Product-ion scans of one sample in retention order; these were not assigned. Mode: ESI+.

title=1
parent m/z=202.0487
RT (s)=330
# mz I
95.0867 15
156.1040 14
160.9704 15
167.0879 17
167.1422 15
202.0492 100

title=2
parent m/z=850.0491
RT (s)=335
# mz I
227.9279 18
247.9343 17
269.0236 18
282.8959 19
315.1513 24
319.9155 16
339.9236 23
344.9493 16
398.1172 23
411.9335 16
534.9946 17
807.9998 100
809.0063 35
850.0612 34

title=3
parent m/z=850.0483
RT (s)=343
# mz I
227.1351 19
227.9328 18
236.9659 25
254.9683 18
328.9551 20
337.1154 26
339.9469 18
371.0861 18
386.9743 22
424.8433 20
543.9545 20
561.0311 17
584.9343 18
808.0154 100

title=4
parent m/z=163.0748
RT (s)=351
# mz I
105.0364 40
163.0749 100

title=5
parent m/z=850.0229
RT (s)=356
# mz I
215.0144 18
245.9407 17
319.9197 22
338.1083 17
447.0158 20
486.1310 23
509.0224 21
543.9888 25
636.3107 17
655.9624 19
693.9739 19
807.9135 60
808.0042 100
850.0349 31

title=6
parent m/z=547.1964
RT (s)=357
# mz I
233.0761 22
336.9784 4
337.0221 5
337.1042 100
338.1100 21
408.0354 4

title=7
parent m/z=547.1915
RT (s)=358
# mz I
233.0776 18
321.1389 5
335.1496 5
336.9932 4
337.0270 9
337.1046 100
338.0956 19
339.1110 12
451.3116 4

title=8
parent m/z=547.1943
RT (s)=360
# mz I
233.0811 19
234.0750 5
337.1022 100
338.1029 23

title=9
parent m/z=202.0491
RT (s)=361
# mz I
177.9617 18
180.0069 12
180.9875 12
200.0641 9
202.0498 100

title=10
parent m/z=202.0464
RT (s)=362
# mz I
115.9776 11
128.8269 12
143.9744 10
162.0116 12
202.0456 100

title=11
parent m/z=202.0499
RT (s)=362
# mz I
159.9829 10
167.0856 15
178.9898 15
202.0498 100

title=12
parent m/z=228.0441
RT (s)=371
# mz I
93.0634 17
99.1094 29
105.0374 18
149.0424 30
149.1303 4
164.9264 16
211.0747 9
211.0912 11
212.0821 25
216.0286 26
228.0448 100

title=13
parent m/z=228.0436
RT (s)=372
# mz I
91.0672 4
149.0531 36
168.1052 19
173.0445 14
180.9309 27
186.9913 16
211.0775 18
211.1698 13
212.1024 16
228.0415 100

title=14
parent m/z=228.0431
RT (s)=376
# mz I
105.0294 15
143.1057 14
149.0562 36
150.0668 24
151.1159 16
178.9853 18
194.1886 5
211.1004 12
215.0162 16
225.0862 13
228.0434 100

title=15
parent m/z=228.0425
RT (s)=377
# mz I
105.0343 11
149.0581 11
150.0697 10
150.1023 13
151.0389 11
191.1170 3
192.1479 11
211.1040 8
228.0417 100

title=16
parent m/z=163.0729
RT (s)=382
# mz I
105.0337 43
106.0216 8
163.0750 100

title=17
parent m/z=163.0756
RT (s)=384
# mz I
105.0342 23
163.0767 100

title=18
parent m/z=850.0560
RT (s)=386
# mz I
230.9117 14
247.9279 15
337.1037 20
399.3203 21
415.0383 14
471.9509 17
527.8492 15
583.9654 16
639.3643 15
655.8691 15
661.3112 21
808.0003 100
809.0006 21
850.0488 29

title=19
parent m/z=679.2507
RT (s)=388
# mz I
337.0311 5
337.1001 53
338.0994 13
365.1315 100
366.1403 34
367.1487 7

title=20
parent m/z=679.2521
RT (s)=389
# mz I
337.1008 52
338.0591 5
338.1079 9
339.1115 5
365.1332 100
366.1388 29

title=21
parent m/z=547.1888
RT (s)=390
# mz I
233.0794 19
234.0912 7
337.1025 100
338.0639 8
338.1022 27

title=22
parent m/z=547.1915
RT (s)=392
# mz I
233.0819 19
337.0221 8
337.1037 100
338.1073 15
339.1215 4

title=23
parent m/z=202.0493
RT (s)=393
# mz I
159.9656 13
196.9987 20
202.0493 100

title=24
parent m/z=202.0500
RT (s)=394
# mz I
135.1203 100
177.9687 61

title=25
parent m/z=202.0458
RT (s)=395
# mz I
83.0794 8
137.9620 12
159.9696 7
165.8875 3
177.9583 10
178.9545 9
180.9714 8
202.0467 100

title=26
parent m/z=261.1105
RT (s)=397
# mz I
200.9664 4
203.0230 5
243.0284 10
259.0983 7
261.1137 100

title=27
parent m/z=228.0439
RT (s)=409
# mz I
80.9517 10
105.0376 12
113.0317 11
149.0636 26
154.0041 13
173.1185 12
200.9675 13
209.1465 14
210.1587 13
211.0996 13
228.0446 100

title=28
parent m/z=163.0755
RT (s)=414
# mz I
105.0344 100

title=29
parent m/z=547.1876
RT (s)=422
# mz I
233.0390 6
233.0771 21
234.0670 11
337.1032 100
338.0460 5
338.0841 10
338.1134 14
339.1097 9
475.7083 5

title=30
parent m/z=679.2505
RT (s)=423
# mz I
337.1022 52
338.1075 9
365.1335 100
366.1362 21
367.1389 5

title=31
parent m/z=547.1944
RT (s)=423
# mz I
233.0754 21
248.8924 7
312.9617 6
336.0955 7
337.0316 13
337.1045 100
337.9979 5
338.1024 27
339.1011 8
389.0423 6

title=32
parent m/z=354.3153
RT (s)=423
# mz I
313.2907 22
319.1118 20
324.0286 17
331.2874 63
332.2942 22
336.3033 13
349.3159 24
354.3197 100

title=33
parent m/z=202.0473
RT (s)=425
# mz I
202.0233 20
202.0500 100

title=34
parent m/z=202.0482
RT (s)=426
# mz I
165.0964 21
167.2603 5
202.0484 100

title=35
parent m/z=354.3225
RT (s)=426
# mz I
113.0823 22
120.8907 41
147.0877 17
149.0549 23
313.2661 21
314.2924 20
331.3040 100
332.2939 26
333.2876 16
333.6543 9
336.3109 17
337.9893 6
338.0418 8
354.3224 88

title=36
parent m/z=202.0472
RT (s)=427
# mz I
156.9871 8
185.1295 2
202.0462 100

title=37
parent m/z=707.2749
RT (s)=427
# mz I
99.0869 5
233.0750 5
261.0999 5
337.0626 12
337.1062 11
365.1349 100
366.0934 12
366.1465 9
367.1318 8
397.0326 4
407.0467 4
646.1877 5

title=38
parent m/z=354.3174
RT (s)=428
# mz I
201.1711 14
239.2197 21
297.1429 18
313.1048 17
313.2734 16
313.3060 13
331.2578 31
331.3051 84
335.2190 25
337.2410 23
338.3522 39
349.2047 17
352.1849 16
354.3156 100

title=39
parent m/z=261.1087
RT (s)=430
# mz I
215.9789 5
261.1051 100

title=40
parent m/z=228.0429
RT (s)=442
# mz I
109.1068 28
149.0400 24
149.0634 12
209.1536 15
228.0402 100

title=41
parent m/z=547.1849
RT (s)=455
# mz I
217.1811 7
233.0824 16
234.0519 8
234.0854 4
236.9885 9
283.1671 9
337.1054 100
338.1086 19
338.7496 5
365.1026 6
394.1496 7

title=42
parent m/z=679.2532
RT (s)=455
# mz I
337.1032 44
338.1091 8
365.1322 100
366.1355 18

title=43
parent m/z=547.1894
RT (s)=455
# mz I
232.9765 7
233.0598 7
233.0791 13
319.9219 8
321.1127 9
337.0501 18
337.1027 100
338.0782 10
338.1060 30
339.1154 21
365.1208 4
532.1800 5

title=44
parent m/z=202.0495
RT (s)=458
# mz I
106.0248 13
160.9866 9
162.0253 12
179.9555 11
202.0462 100

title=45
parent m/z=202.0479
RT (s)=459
# mz I
125.0940 17
196.9780 14
197.9827 4
202.0474 100

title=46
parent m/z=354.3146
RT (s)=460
# mz I
97.0375 45
97.0993 35
99.0614 27
113.0155 26
121.0701 28
131.0896 27
171.1041 54
311.0507 24
313.2833 21
314.2746 15
331.2954 88
332.2844 55
352.2180 20
354.3134 100

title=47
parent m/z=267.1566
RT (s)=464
# mz I
136.1218 11
149.0933 17
153.1310 6
197.0950 5
233.2300 14
267.1558 100

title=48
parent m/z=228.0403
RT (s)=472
# mz I
127.1093 10
131.9952 15
191.1798 18
211.0969 11
228.0410 100

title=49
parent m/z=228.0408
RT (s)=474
# mz I
127.0947 75
149.0640 100
150.0310 85
175.1117 97
211.0737 78
212.1018 93

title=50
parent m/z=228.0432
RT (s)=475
# mz I
90.9793 4
99.9561 11
109.0951 7
142.9957 6
149.0629 14
167.1407 8
175.1443 8
191.0008 8
228.0430 100

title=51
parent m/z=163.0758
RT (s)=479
# mz I
105.0373 11
163.0753 100

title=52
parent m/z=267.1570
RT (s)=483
# mz I
163.0627 20
179.0560 17
233.0399 10
249.1431 22
267.1533 100

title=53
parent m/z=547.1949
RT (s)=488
# mz I
144.8674 6
163.0789 15
203.0530 10
233.0730 37
234.0917 9
236.8709 10
283.2398 12
308.1506 10
323.0776 15
337.0626 45
337.1092 100
338.1136 16
339.1023 11
491.0949 12

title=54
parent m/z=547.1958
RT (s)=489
# mz I
203.0242 9
233.0759 25
337.0131 11
337.0586 15
337.1024 100
338.1065 33
339.0694 10
393.1454 6
406.8453 10
485.0001 11
507.7690 8
545.1687 11
545.3313 9
545.4014 7

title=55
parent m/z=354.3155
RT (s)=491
# mz I
93.0390 13
95.0183 25
97.1036 21
101.0445 19
113.0179 17
113.0569 13
139.0926 22
145.0934 13
251.2789 12
313.2833 61
329.2699 15
331.2506 22
331.2982 100
332.3052 32

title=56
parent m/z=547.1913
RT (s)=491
# mz I
85.0374 12
204.9265 8
227.1309 7
233.0668 10
249.1637 6
328.1308 5
333.1759 5
337.0044 6
337.0534 10
337.1027 100
337.6793 8
338.1033 30
339.1218 4
365.1375 5

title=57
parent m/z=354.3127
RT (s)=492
# mz I
78.0054 12
95.0710 13
121.0720 10
135.0897 9
149.0574 10
248.2126 10
288.0722 8
310.2988 9
313.2749 29
331.2977 100
332.2331 8
332.2722 11
349.3415 9
350.3151 8

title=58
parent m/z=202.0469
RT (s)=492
# mz I
197.8390 11
202.0447 100

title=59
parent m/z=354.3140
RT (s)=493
# mz I
147.0802 15
222.0498 15
263.0877 12
313.2809 34
315.1843 22
315.2715 12
329.9777 14
331.2228 23
331.3047 100
332.2856 39
332.3176 42
333.3069 12
349.3153 17
354.3157 72

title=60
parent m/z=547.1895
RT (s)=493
# mz I
233.0742 26
234.0895 6
236.9835 8
305.1156 5
333.0782 6
337.0076 10
337.1074 100
338.0512 10
338.1182 24
339.0993 6
365.1353 12
545.3660 8

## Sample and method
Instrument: maXis
Study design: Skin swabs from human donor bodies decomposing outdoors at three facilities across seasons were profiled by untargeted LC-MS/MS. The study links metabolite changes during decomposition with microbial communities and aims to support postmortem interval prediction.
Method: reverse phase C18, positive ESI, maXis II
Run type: blank
Data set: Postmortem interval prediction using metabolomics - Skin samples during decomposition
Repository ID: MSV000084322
